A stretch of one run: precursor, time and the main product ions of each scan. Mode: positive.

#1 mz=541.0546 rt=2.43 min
(92.0485, 6%) (108.0440, 12%) (116.0272, 13%) (156.0121, 100%) (157.0147, 16%) (158.0049, 8%) (177.9725, 6%) (181.0503, 6%) (267.1567, 9%) (269.1406, 7%) (270.1419, 6%) (271.0320, 92%) (271.1170, 6%) (272.0347, 14%) (273.0261, 9%) (281.1344, 8%) (283.1179, 11%) (283.1534, 9%)

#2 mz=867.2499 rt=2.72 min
(108.0434, 16%) (115.0563, 6%) (156.0114, 69%) (157.0105, 5%) (159.0128, 10%) (195.0657, 7%) (219.1002, 9%) (241.9225, 5%) (249.1129, 27%) (250.1181, 8%) (277.0746, 5%) (285.0217, 100%) (286.0253, 15%) (287.0184, 33%) (345.9689, 5%) (563.1355, 6%) (605.2158, 9%) (613.5908, 6%)

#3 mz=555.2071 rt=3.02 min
(95.0863, 8%) (123.0416, 13%) (149.0586, 10%) (156.0774, 10%) (167.0692, 12%) (175.1456, 9%) (181.0494, 100%) (195.1047, 16%) (200.0902, 10%) (203.0164, 12%) (213.0544, 9%) (219.0995, 18%) (269.0716, 9%) (291.1209, 12%) (307.1514, 20%) (325.0911, 12%) (339.0514, 9%) (553.3133, 25%)

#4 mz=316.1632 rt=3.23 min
(91.0568, 4%) (103.0533, 9%) (105.0708, 30%) (107.0487, 100%) (108.0525, 9%) (115.0523, 5%) (121.0684, 4%) (133.0642, 59%) (134.0678, 4%) (135.0404, 4%) (149.0595, 6%) (159.0837, 4%) (159.1148, 3%) (167.1091, 4%) (183.0754, 3%) (200.1156, 4%) (238.0997, 3%) (297.2554, 4%)

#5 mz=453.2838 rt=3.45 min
(95.0824, 7%) (104.1069, 6%) (109.1052, 6%) (153.0956, 7%) (156.1009, 7%) (237.0904, 7%) (263.1013, 7%) (284.0026, 7%) (293.1498, 6%) (299.1367, 7%) (320.1878, 6%) (322.1721, 7%) (335.1795, 8%) (433.2584, 8%) (437.2532, 8%) (451.2337, 18%) (451.2628, 29%) (453.2828, 100%)

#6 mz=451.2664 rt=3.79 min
(85.0580, 9%) (123.0796, 16%) (151.0336, 15%) (165.1036, 10%) (167.1014, 10%) (168.0733, 9%) (184.1342, 13%) (190.1300, 9%) (235.1264, 10%) (237.1087, 10%) (251.1269, 14%) (262.1976, 10%) (266.0814, 10%) (335.1890, 12%) (363.2205, 13%) (433.2566, 13%) (449.2506, 22%) (451.2679, 100%)

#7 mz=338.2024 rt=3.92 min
(81.0330, 26%) (107.0843, 25%) (111.0797, 40%) (121.1042, 30%) (135.0828, 31%) (141.0864, 26%) (153.9955, 25%) (160.0542, 37%) (191.1417, 26%) (195.1068, 29%) (203.1295, 27%) (205.1215, 45%) (249.1447, 47%) (261.1408, 30%) (278.0568, 27%) (308.1027, 31%) (319.1936, 47%) (338.1999, 100%)

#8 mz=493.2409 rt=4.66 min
(93.0713, 7%) (125.0974, 9%) (139.0737, 8%) (144.9637, 7%) (149.0997, 7%) (167.0139, 8%) (227.1275, 15%) (245.1382, 8%) (249.1102, 81%) (250.1147, 10%) (251.1215, 9%) (267.1192, 11%) (305.1378, 34%) (306.1430, 9%) (333.0937, 8%) (359.2325, 7%) (491.2748, 8%) (493.2406, 100%)

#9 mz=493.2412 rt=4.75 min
(118.0794, 9%) (137.0963, 9%) (141.0912, 10%) (149.0942, 9%) (174.0402, 8%) (182.0755, 8%) (185.1219, 8%) (188.0106, 9%) (205.1217, 14%) (217.1550, 8%) (226.2250, 9%) (259.0182, 9%) (276.2402, 9%) (295.1923, 8%) (302.1338, 8%) (319.1952, 9%) (391.2157, 8%) (493.2396, 100%)

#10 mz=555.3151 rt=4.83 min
(93.0728, 12%) (95.0888, 14%) (109.0652, 13%) (125.0931, 11%) (135.1168, 11%) (153.0873, 14%) (184.0748, 13%) (189.1112, 19%) (223.1354, 11%) (282.2099, 10%) (367.2108, 22%) (369.2621, 15%) (381.2270, 26%) (382.2336, 10%) (395.2012, 28%) (409.2271, 13%) (553.2958, 11%) (555.3130, 100%)

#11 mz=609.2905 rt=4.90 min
(97.0539, 11%) (125.0917, 13%) (201.1651, 9%) (203.1272, 10%) (209.0788, 25%) (209.1530, 10%) (210.0849, 18%) (245.1399, 26%) (247.1497, 15%) (295.1562, 16%) (367.2064, 14%) (421.1911, 10%) (423.2029, 19%) (593.3243, 10%) (606.3212, 10%) (607.2715, 15%) (607.3341, 24%) (609.2866, 100%)

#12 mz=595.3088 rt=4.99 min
(151.1096, 9%) (165.0917, 9%) (167.0678, 9%) (184.0746, 11%) (193.1557, 9%) (206.1266, 10%) (209.0786, 37%) (209.1186, 12%) (227.1071, 12%) (227.1362, 11%) (365.1870, 10%) (387.2418, 10%) (407.2077, 11%) (409.2213, 26%) (435.2029, 18%) (437.2061, 10%) (593.3278, 31%) (595.3061, 100%)

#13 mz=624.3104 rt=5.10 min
(209.0778, 5%) (211.0938, 3%) (227.1294, 3%) (245.9371, 3%) (333.9504, 3%) (393.9713, 5%) (435.1983, 8%) (436.1993, 3%) (437.2130, 5%) (455.9851, 7%) (457.9807, 5%) (475.9922, 5%) (477.9900, 8%) (540.0031, 13%) (541.0067, 3%) (558.0158, 7%) (622.0286, 100%) (624.3041, 9%)

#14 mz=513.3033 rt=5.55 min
(108.0446, 5%) (109.0979, 9%) (123.1132, 5%) (161.7972, 5%) (189.1196, 6%) (213.0978, 6%) (257.1143, 5%) (263.0750, 5%) (269.1204, 6%) (271.1678, 5%) (284.8956, 6%) (400.2393, 6%) (402.3856, 5%) (444.3099, 5%) (467.2604, 100%) (468.2649, 16%) (511.3382, 15%) (513.2975, 9%)

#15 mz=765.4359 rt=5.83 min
(133.0999, 11%) (184.0732, 12%) (189.1148, 15%) (201.1256, 15%) (205.1237, 12%) (227.1289, 29%) (228.1236, 12%) (231.1730, 10%) (245.1459, 11%) (415.2339, 14%) (437.2178, 18%) (567.3011, 12%) (577.3374, 13%) (723.3712, 12%) (763.4042, 11%) (763.4243, 11%) (763.4402, 13%) (765.4355, 100%)

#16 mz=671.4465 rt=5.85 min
(119.0834, 8%) (135.1174, 11%) (145.0971, 12%) (147.1224, 8%) (155.1457, 10%) (165.0970, 11%) (179.1530, 9%) (189.1124, 12%) (195.1466, 8%) (227.1329, 12%) (359.1759, 8%) (451.3264, 8%) (485.3267, 12%) (655.3146, 9%) (669.3510, 9%) (669.4033, 10%) (669.4386, 11%) (671.4454, 100%)

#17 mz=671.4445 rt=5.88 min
(109.1009, 17%) (125.0962, 13%) (135.1190, 9%) (153.0949, 15%) (189.0605, 11%) (189.1247, 10%) (215.1104, 10%) (227.1286, 25%) (253.1582, 16%) (293.1739, 10%) (325.2137, 14%) (376.2428, 12%) (421.3024, 12%) (465.3016, 11%) (515.2578, 9%) (669.3813, 15%) (669.4407, 15%) (671.4502, 100%)

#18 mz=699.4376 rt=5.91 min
(155.0923, 9%) (167.1080, 15%) (171.1040, 11%) (175.1113, 11%) (181.1227, 12%) (189.1126, 24%) (227.1257, 10%) (228.1368, 10%) (239.1291, 9%) (259.1718, 14%) (289.2280, 10%) (324.9480, 17%) (325.1836, 10%) (359.1756, 10%) (449.2646, 14%) (667.4245, 11%) (697.4247, 27%) (699.4428, 100%)

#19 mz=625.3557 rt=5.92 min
(125.9914, 7%) (189.1127, 7%) (227.1305, 13%) (239.1268, 6%) (243.1352, 7%) (325.2311, 9%) (409.2201, 8%) (413.9838, 6%) (465.2451, 11%) (475.9888, 7%) (540.0109, 18%) (558.0151, 8%) (559.0199, 7%) (622.0284, 100%) (623.0342, 36%) (623.3816, 7%) (623.4202, 9%) (625.3550, 46%)

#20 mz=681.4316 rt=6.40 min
(123.0816, 11%) (133.1021, 11%) (137.0962, 15%) (145.1052, 11%) (189.1109, 19%) (210.1258, 12%) (227.1253, 12%) (229.1509, 14%) (275.2017, 14%) (279.2003, 11%) (299.1675, 10%) (345.2361, 10%) (379.3174, 13%) (411.2407, 13%) (637.3510, 13%) (679.4080, 34%) (679.4326, 31%) (681.4340, 100%)

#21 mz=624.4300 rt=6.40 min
(189.1125, 3%) (205.1204, 3%) (211.0940, 3%) (247.9327, 3%) (331.9564, 8%) (393.9715, 5%) (415.9783, 3%) (416.9564, 4%) (455.9880, 8%) (475.9929, 6%) (477.9917, 13%) (540.0073, 20%) (542.0027, 4%) (558.0150, 9%) (605.4194, 3%) (622.0298, 100%) (622.4032, 4%) (624.4312, 5%)

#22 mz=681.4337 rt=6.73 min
(109.0676, 7%) (119.0865, 7%) (140.0676, 10%) (149.0894, 9%) (177.1089, 9%) (193.1576, 11%) (245.1369, 10%) (261.1859, 9%) (324.2412, 7%) (469.2318, 9%) (493.2927, 9%) (493.3201, 7%) (577.4103, 7%) (634.4240, 7%) (637.3651, 7%) (678.4693, 14%) (679.4280, 22%) (681.4315, 100%)

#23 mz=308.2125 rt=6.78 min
(91.0567, 5%) (104.9717, 4%) (119.0000, 6%) (121.0159, 9%) (136.9866, 5%) (137.0075, 20%) (139.0048, 9%) (139.0251, 6%) (153.0022, 13%) (155.0195, 41%) (157.0013, 5%) (171.0148, 100%) (172.0162, 18%) (173.0106, 10%) (207.0942, 5%) (223.1181, 13%) (236.8768, 6%) (240.1116, 6%)

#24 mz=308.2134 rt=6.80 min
(107.0595, 4%) (118.9968, 5%) (121.0142, 18%) (122.9895, 5%) (137.0094, 22%) (143.0089, 4%) (153.0040, 14%) (155.0185, 34%) (156.9997, 5%) (171.0139, 100%) (172.0146, 11%) (173.0093, 9%) (189.0257, 5%) (191.0251, 4%) (205.1109, 4%) (223.1152, 4%) (224.1201, 4%) (239.1110, 6%)

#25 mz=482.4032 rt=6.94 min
(119.0835, 12%) (167.0550, 16%) (187.1477, 17%) (201.1611, 12%) (207.0316, 12%) (223.0647, 67%) (224.0608, 24%) (225.0428, 100%) (226.0419, 19%) (227.0401, 10%) (241.0749, 11%) (266.9962, 10%) (281.0525, 20%) (285.0136, 15%) (299.0623, 43%) (300.0623, 26%) (301.0597, 29%) (355.0670, 16%)

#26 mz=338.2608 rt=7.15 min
(109.1003, 3%) (110.0611, 2%) (119.0865, 2%) (136.1154, 2%) (137.0968, 1%) (150.0920, 6%) (151.0995, 2%) (152.1076, 4%) (154.0847, 1%) (182.1169, 2%) (194.0824, 3%) (195.0891, 10%) (196.0914, 2%) (224.1283, 100%) (225.1307, 17%) (226.1324, 3%) (336.2539, 24%) (338.2560, 1%)

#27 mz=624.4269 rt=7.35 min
(95.0856, 4%) (121.1013, 4%) (149.0998, 7%) (161.1291, 5%) (185.0945, 6%) (193.0976, 5%) (212.9147, 4%) (309.9595, 4%) (352.9380, 4%) (353.9552, 4%) (413.9763, 5%) (477.9905, 7%) (540.0059, 18%) (541.0131, 4%) (558.0154, 8%) (606.4340, 4%) (622.0289, 100%) (622.3575, 4%)

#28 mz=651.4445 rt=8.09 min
(149.0950, 14%) (184.0729, 15%) (187.1122, 11%) (197.0752, 14%) (197.1348, 10%) (211.0931, 19%) (223.0961, 15%) (277.1408, 12%) (383.2231, 11%) (395.2028, 13%) (445.2885, 11%) (456.3612, 12%) (491.3369, 14%) (505.3576, 12%) (648.3380, 11%) (648.4568, 16%) (649.4312, 61%) (651.4442, 100%)

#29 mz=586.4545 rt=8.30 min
(93.0754, 11%) (137.0996, 8%) (149.0939, 12%) (153.1002, 10%) (163.0714, 9%) (165.0943, 18%) (183.0989, 19%) (211.0984, 11%) (218.1392, 10%) (227.1314, 13%) (229.1049, 11%) (233.1161, 10%) (288.1520, 9%) (293.1715, 22%) (321.2431, 11%) (331.1497, 10%) (333.1675, 100%) (334.1682, 15%)

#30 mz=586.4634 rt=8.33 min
(93.0697, 44%) (135.0820, 54%) (137.0979, 56%) (139.0767, 43%) (149.0951, 43%) (151.0768, 39%) (167.1084, 100%) (195.1045, 40%) (209.1201, 44%) (263.1628, 47%) (275.1623, 70%) (293.1719, 85%) (294.1780, 50%) (331.1496, 39%) (333.1653, 95%) (425.1657, 43%) (583.4108, 66%) (583.8968, 50%)

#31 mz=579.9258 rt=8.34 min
(95.0870, 33%) (115.1103, 37%) (121.0647, 24%) (137.1001, 24%) (153.0959, 27%) (173.1568, 38%) (174.1539, 24%) (175.1329, 27%) (195.1009, 32%) (227.1572, 45%) (312.1884, 25%) (321.1706, 40%) (321.2111, 31%) (371.2367, 24%) (437.1987, 25%) (577.4059, 100%) (578.3463, 28%) (578.4161, 54%)

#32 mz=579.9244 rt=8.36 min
(81.0696, 34%) (97.0597, 30%) (115.1097, 66%) (117.0917, 50%) (123.0838, 30%) (124.0852, 34%) (125.0610, 29%) (173.1508, 64%) (208.0238, 35%) (209.1339, 30%) (211.0939, 43%) (233.1825, 57%) (263.1495, 30%) (293.1738, 40%) (369.2578, 50%) (371.2335, 33%) (577.4017, 100%) (578.4207, 51%)

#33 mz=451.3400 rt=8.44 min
(97.0282, 8%) (123.0801, 8%) (125.0774, 7%) (125.0966, 7%) (140.0852, 8%) (143.1089, 8%) (147.1199, 8%) (151.0712, 8%) (164.1208, 7%) (193.0655, 7%) (213.1270, 8%) (227.1272, 7%) (235.1287, 7%) (237.0139, 7%) (266.2469, 7%) (274.2114, 7%) (405.3000, 9%) (451.3390, 100%)

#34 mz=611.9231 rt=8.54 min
(95.0745, 9%) (111.0828, 10%) (137.1566, 10%) (149.0997, 16%) (153.0913, 9%) (163.1068, 9%) (189.1638, 14%) (195.1035, 9%) (211.1439, 9%) (217.1988, 13%) (255.1223, 9%) (291.1602, 11%) (293.1691, 9%) (363.2817, 10%) (411.3636, 15%) (412.3734, 9%) (609.4380, 9%) (611.9235, 100%)

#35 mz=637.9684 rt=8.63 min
(117.0907, 54%) (147.1136, 31%) (159.1250, 24%) (173.1513, 51%) (174.1516, 34%) (175.1335, 28%) (231.2006, 51%) (233.1735, 40%) (283.2646, 38%) (284.2664, 26%) (299.3055, 36%) (311.1911, 26%) (311.3025, 30%) (369.2851, 30%) (371.2423, 33%) (635.3864, 27%) (635.4496, 100%) (636.4526, 34%)

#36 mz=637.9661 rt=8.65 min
(115.1129, 54%) (117.0915, 52%) (173.1537, 100%) (227.1273, 23%) (231.1934, 47%) (234.1649, 28%) (259.1687, 19%) (311.2952, 28%) (369.2927, 25%) (371.2438, 26%) (445.3228, 19%) (487.3329, 36%) (503.3529, 22%) (543.3876, 23%) (619.4437, 24%) (634.4943, 19%) (635.4500, 56%) (636.4484, 54%)

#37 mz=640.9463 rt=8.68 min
(151.1104, 4%) (153.0934, 6%) (161.1334, 5%) (173.1555, 11%) (174.1568, 5%) (179.1073, 4%) (193.1569, 5%) (209.0814, 8%) (233.1171, 6%) (279.1205, 5%) (317.1769, 5%) (369.2615, 8%) (385.2302, 5%) (399.2085, 5%) (427.3072, 10%) (621.4094, 5%) (638.4313, 5%) (640.9454, 100%)

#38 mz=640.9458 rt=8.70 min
(115.1130, 10%) (123.0515, 8%) (145.0020, 8%) (155.0204, 8%) (165.0849, 11%) (173.1563, 18%) (209.0760, 9%) (209.1196, 9%) (212.1021, 8%) (343.2262, 9%) (372.2530, 10%) (395.3685, 10%) (411.3525, 29%) (430.2878, 10%) (503.3664, 8%) (621.4134, 8%) (638.3981, 8%) (640.9460, 100%)

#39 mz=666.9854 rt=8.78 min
(115.1096, 43%) (121.0996, 37%) (149.1006, 38%) (151.1112, 36%) (167.1039, 39%) (173.1542, 100%) (183.1014, 50%) (231.1806, 44%) (233.1791, 58%) (263.1653, 36%) (311.2931, 40%) (312.2935, 49%) (359.2216, 38%) (369.2587, 40%) (487.3250, 57%) (505.3332, 40%) (663.4630, 52%) (664.4822, 59%)

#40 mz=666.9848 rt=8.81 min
(87.0433, 11%) (115.1104, 21%) (117.0902, 24%) (173.1532, 100%) (174.1566, 18%) (231.1983, 39%) (233.1787, 14%) (290.2395, 12%) (311.2933, 21%) (369.2617, 16%) (387.2679, 17%) (429.2805, 14%) (487.3274, 14%) (543.3854, 12%) (563.3803, 13%) (601.4413, 12%) (663.4717, 14%) (665.4807, 21%)

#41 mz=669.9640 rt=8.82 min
(115.1120, 15%) (173.1517, 16%) (183.1013, 5%) (195.1374, 6%) (197.1119, 5%) (231.1959, 8%) (277.1480, 7%) (369.2563, 8%) (372.2419, 5%) (385.1894, 5%) (411.3600, 6%) (415.2108, 5%) (417.2209, 7%) (429.2760, 6%) (485.3578, 5%) (487.3193, 5%) (667.4807, 5%) (669.9633, 100%)

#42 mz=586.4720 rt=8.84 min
(87.9807, 26%) (107.0841, 37%) (111.0816, 27%) (117.0923, 31%) (138.1051, 30%) (159.1159, 27%) (205.1104, 28%) (255.1553, 57%) (302.1538, 40%) (317.1705, 34%) (319.1887, 27%) (331.2123, 31%) (409.7724, 27%) (448.2936, 35%) (532.2605, 30%) (583.3804, 34%) (584.4285, 37%) (586.4689, 100%)

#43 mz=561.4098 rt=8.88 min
(141.0460, 3%) (171.1229, 2%) (249.1119, 4%) (263.1673, 4%) (275.1250, 8%) (277.1434, 4%) (278.1527, 3%) (279.1575, 4%) (282.1024, 3%) (307.1976, 4%) (310.3109, 4%) (326.2664, 2%) (327.3464, 3%) (423.1473, 2%) (545.2213, 4%) (559.3904, 6%) (559.5137, 15%) (561.4111, 100%)

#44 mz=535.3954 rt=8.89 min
(133.1056, 6%) (135.0795, 6%) (146.0685, 5%) (152.9666, 5%) (161.0925, 6%) (189.0900, 9%) (223.1310, 31%) (224.1281, 6%) (233.1143, 6%) (235.0796, 6%) (282.2789, 31%) (283.2831, 11%) (297.2448, 6%) (299.3093, 18%) (315.2037, 6%) (359.0431, 6%) (493.2568, 5%) (535.3975, 100%)

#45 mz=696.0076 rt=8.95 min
(115.1102, 70%) (117.0909, 85%) (173.1533, 82%) (174.1584, 36%) (175.1370, 47%) (203.1398, 34%) (231.1949, 100%) (233.1759, 97%) (291.2171, 31%) (371.2310, 36%) (429.2776, 68%) (447.2930, 49%) (545.3604, 46%) (561.3932, 32%) (680.4632, 43%) (693.4559, 69%) (693.4896, 46%) (694.4626, 43%)

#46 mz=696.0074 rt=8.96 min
(115.1107, 49%) (117.0922, 72%) (153.0923, 16%) (159.1381, 15%) (173.1552, 100%) (175.1318, 36%) (231.1980, 28%) (232.2013, 14%) (233.1709, 25%) (311.2198, 25%) (359.2267, 17%) (369.2638, 16%) (371.2436, 33%) (429.2821, 21%) (505.3428, 16%) (660.4639, 15%) (692.4744, 20%) (693.4893, 23%)

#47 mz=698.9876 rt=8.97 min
(116.1161, 4%) (117.0911, 6%) (141.0911, 4%) (167.1090, 4%) (173.1543, 13%) (223.1442, 4%) (313.1964, 4%) (359.2267, 5%) (369.2261, 4%) (369.2616, 7%) (371.2441, 7%) (417.2246, 20%) (445.3222, 5%) (485.3441, 4%) (505.3324, 5%) (659.4803, 5%) (696.4711, 4%) (698.9888, 100%)

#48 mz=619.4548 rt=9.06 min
(211.0926, 34%) (242.9396, 19%) (336.1862, 17%) (347.2227, 21%) (361.1953, 17%) (361.2327, 52%) (363.2191, 31%) (411.3606, 18%) (412.3656, 22%) (433.3476, 25%) (451.3546, 20%) (477.9958, 20%) (540.0052, 34%) (616.5900, 19%) (617.4411, 28%) (617.5515, 20%) (617.5938, 42%) (619.4487, 100%)

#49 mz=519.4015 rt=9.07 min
(95.0862, 3%) (99.0453, 3%) (119.0463, 2%) (122.0614, 2%) (141.0484, 2%) (143.1064, 2%) (159.1157, 3%) (188.9809, 2%) (217.1189, 2%) (233.0262, 3%) (263.1617, 100%) (264.1634, 21%) (265.1663, 3%) (270.3174, 2%) (351.1851, 2%) (473.2690, 2%) (517.3682, 2%) (519.4009, 18%)

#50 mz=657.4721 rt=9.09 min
(95.0842, 9%) (120.9857, 10%) (125.1032, 7%) (181.1234, 9%) (227.1247, 10%) (235.1743, 7%) (255.1160, 10%) (259.1780, 7%) (309.1742, 11%) (320.1552, 7%) (352.9936, 7%) (361.2390, 10%) (401.2287, 100%) (402.2308, 22%) (403.2439, 12%) (655.3083, 7%) (655.4269, 7%) (657.4681, 19%)

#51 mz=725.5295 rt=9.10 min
(115.1091, 33%) (117.0897, 21%) (151.1108, 18%) (157.1238, 21%) (167.1079, 23%) (173.1542, 100%) (174.1599, 20%) (175.1339, 37%) (183.0949, 20%) (231.1944, 31%) (233.1754, 53%) (371.2412, 18%) (387.2743, 18%) (445.3113, 25%) (488.3189, 24%) (659.4631, 18%) (722.5118, 22%) (722.5524, 20%)

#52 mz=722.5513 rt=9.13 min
(101.0673, 15%) (115.1115, 56%) (117.0922, 56%) (173.1542, 100%) (174.1574, 14%) (175.1312, 22%) (231.1704, 15%) (231.1978, 48%) (233.1744, 41%) (311.2204, 27%) (371.2391, 22%) (387.2704, 15%) (429.2827, 20%) (485.3471, 17%) (543.3929, 14%) (659.4795, 20%) (719.5093, 43%) (720.5061, 39%)

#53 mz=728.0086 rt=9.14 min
(101.0913, 3%) (115.1104, 7%) (173.1528, 23%) (174.1584, 4%) (189.1558, 4%) (231.1937, 5%) (233.1748, 4%) (311.2174, 7%) (369.2621, 5%) (429.2831, 6%) (445.2495, 6%) (473.2892, 6%) (485.3400, 4%) (487.3281, 5%) (545.3870, 4%) (561.3955, 4%) (725.5323, 4%) (728.0088, 100%)

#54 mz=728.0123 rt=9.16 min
(115.1111, 11%) (117.0922, 11%) (173.1557, 24%) (174.1602, 4%) (185.1330, 4%) (223.0912, 4%) (231.1964, 13%) (255.1601, 7%) (294.1342, 5%) (313.1963, 4%) (369.2673, 6%) (371.2369, 6%) (387.2050, 5%) (429.2842, 7%) (485.3463, 5%) (503.3586, 6%) (725.5313, 6%) (728.0101, 100%)

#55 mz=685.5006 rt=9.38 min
(124.0854, 5%) (181.0859, 5%) (183.1412, 5%) (195.1244, 6%) (207.1002, 5%) (271.1634, 6%) (275.1591, 6%) (293.1363, 6%) (307.1984, 5%) (341.1763, 5%) (401.2299, 100%) (402.2321, 21%) (431.2739, 9%) (432.2820, 7%) (571.4067, 5%) (627.5316, 6%) (683.4794, 7%) (685.5010, 31%)

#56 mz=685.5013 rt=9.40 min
(89.0640, 9%) (93.0737, 10%) (105.0050, 9%) (193.1738, 9%) (221.1557, 11%) (271.2684, 10%) (291.1587, 10%) (337.1514, 11%) (359.2063, 11%) (399.2113, 12%) (401.2317, 100%) (402.2303, 40%) (403.2325, 10%) (427.2589, 10%) (429.2614, 10%) (432.2873, 11%) (619.3175, 10%) (685.5036, 63%)

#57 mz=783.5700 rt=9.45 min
(115.1088, 38%) (116.1196, 14%) (117.0899, 33%) (173.1523, 100%) (174.1566, 26%) (175.1353, 13%) (223.1381, 14%) (231.1936, 30%) (233.1716, 16%) (289.2395, 18%) (383.1614, 16%) (427.2755, 14%) (501.2817, 27%) (503.3512, 17%) (543.3929, 13%) (619.4449, 17%) (764.5093, 16%) (781.5851, 15%)

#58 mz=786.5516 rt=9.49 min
(117.0911, 19%) (124.0863, 12%) (126.0695, 7%) (173.1543, 18%) (203.1581, 7%) (231.1957, 7%) (233.0779, 10%) (241.0713, 7%) (289.2311, 8%) (347.2755, 9%) (369.2562, 14%) (371.2484, 11%) (427.7932, 8%) (429.2914, 8%) (447.2921, 8%) (523.2484, 7%) (626.4531, 7%) (786.5519, 100%)

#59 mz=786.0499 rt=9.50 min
(111.0945, 5%) (115.1114, 14%) (117.0904, 12%) (153.0138, 6%) (167.1068, 5%) (173.1552, 15%) (174.1551, 6%) (185.1383, 5%) (231.1951, 9%) (255.0626, 5%) (311.2184, 6%) (369.2651, 10%) (429.2910, 9%) (445.3134, 6%) (783.5400, 6%) (783.6313, 6%) (784.5445, 5%) (786.0517, 100%)

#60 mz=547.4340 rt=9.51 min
(81.0651, 4%) (100.1107, 5%) (101.0721, 4%) (175.0296, 4%) (178.1018, 4%) (193.0105, 4%) (197.1353, 6%) (217.0996, 4%) (263.1622, 100%) (264.1633, 16%) (274.6936, 5%) (298.3409, 4%) (317.8902, 5%) (352.2167, 5%) (412.0633, 5%) (442.2309, 5%) (487.3940, 4%) (547.4313, 28%)

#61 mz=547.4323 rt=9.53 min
(101.0699, 3%) (121.0977, 3%) (138.0586, 3%) (149.1331, 3%) (161.1319, 3%) (195.1021, 3%) (223.1057, 3%) (225.1151, 3%) (234.0796, 3%) (263.1623, 100%) (264.1663, 12%) (265.1660, 5%) (267.1252, 4%) (297.2453, 3%) (306.1869, 3%) (325.1637, 3%) (545.2874, 5%) (547.4274, 15%)

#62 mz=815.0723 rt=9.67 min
(115.1119, 14%) (139.0761, 7%) (153.1379, 6%) (173.1530, 29%) (174.1585, 8%) (177.1197, 8%) (214.1554, 7%) (231.1950, 10%) (311.2226, 6%) (369.2657, 15%) (371.2379, 8%) (452.2883, 6%) (465.2657, 7%) (496.3456, 7%) (540.3742, 6%) (757.5285, 7%) (791.5547, 8%) (815.0679, 100%)

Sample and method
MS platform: maXis
Method: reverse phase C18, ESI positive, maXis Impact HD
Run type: blank
Dataset: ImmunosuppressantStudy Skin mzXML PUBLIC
